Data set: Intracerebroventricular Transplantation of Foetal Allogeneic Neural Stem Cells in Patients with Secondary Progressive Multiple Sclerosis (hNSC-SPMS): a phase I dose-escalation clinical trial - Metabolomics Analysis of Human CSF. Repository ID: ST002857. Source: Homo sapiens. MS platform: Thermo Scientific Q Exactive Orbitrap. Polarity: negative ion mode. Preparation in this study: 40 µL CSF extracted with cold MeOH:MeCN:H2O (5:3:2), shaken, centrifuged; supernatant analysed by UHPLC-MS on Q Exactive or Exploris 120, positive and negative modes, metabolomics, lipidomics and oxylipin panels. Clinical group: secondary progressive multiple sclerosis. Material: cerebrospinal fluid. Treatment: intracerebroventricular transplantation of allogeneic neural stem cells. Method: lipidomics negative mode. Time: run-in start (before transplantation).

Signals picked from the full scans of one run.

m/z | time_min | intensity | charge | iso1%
163.0603 | 0.34 | 9.9e4 | - | -
624.8826 | 0.34 | 9.9e4 | - | -
708.8566 | 0.34 | 9.8e4 | - | -
542.8775 | 0.34 | 8.6e4 | - | -
240.9652 | 0.34 | 8.4e4 | - | -
309.0686 | 0.34 | 7.5e4 | - | -
812.9024 | 0.34 | 7.5e4 | - | -
413.0534 | 0.34 | 7.4e4 | - | -
249.0471 | 0.34 | 6.9e4 | - | -
902.9252 | 0.36 | 1.3e5 | - | -
455.0141 | 0.36 | 1.2e5 | - | -
600.9211 | 0.36 | 1.2e5 | - | -
592.9397 | 0.36 | 1.2e5 | - | -
738.9183 | 0.36 | 1.2e5 | - | -
878.8808 | 0.36 | 1.2e5 | - | -
774.9955 | 0.36 | 1.1e5 | - | -
796.8783 | 0.36 | 1.1e5 | - | -
486.8914 | 0.36 | 1.1e5 | - | -
674.9423 | 0.36 | 1.0e5 | - | -
224.9335 | 0.36 | 1.0e5 | - | -
320.9972 | 0.36 | 1.0e5 | - | -
198.8918 | 0.36 | 9.6e4 | - | -
984.9278 | 0.36 | 9.6e4 | - | -
706.9685 | 0.36 | 9.4e4 | - | -
731.0125 | 0.36 | 9.2e4 | - | -
985.0091 | 0.36 | 9.0e4 | - | -
127.0001 | 0.36 | 8.7e4 | - | -
209.0040 | 0.36 | 8.1e4 | - | -
860.9962 | 0.36 | 7.9e4 | - | -
606.9165 | 0.36 | 7.8e4 | - | -
404.8883 | 0.36 | 7.4e4 | - | -
756.9456 | 0.36 | 7.2e4 | - | -
619.0203 | 0.36 | 6.8e4 | - | -
331.0004 | 0.36 | 5.8e4 | - | -
418.9489 | 0.36 | 5.4e4 | - | -
544.9597 | 0.36 | 5.1e4 | - | -
442.9929 | 0.38 | 1.1e5 | - | -
762.9623 | 0.38 | 1.1e5 | - | -
510.9359 | 0.38 | 1.0e5 | - | -
524.9961 | 0.38 | 9.9e4 | - | -
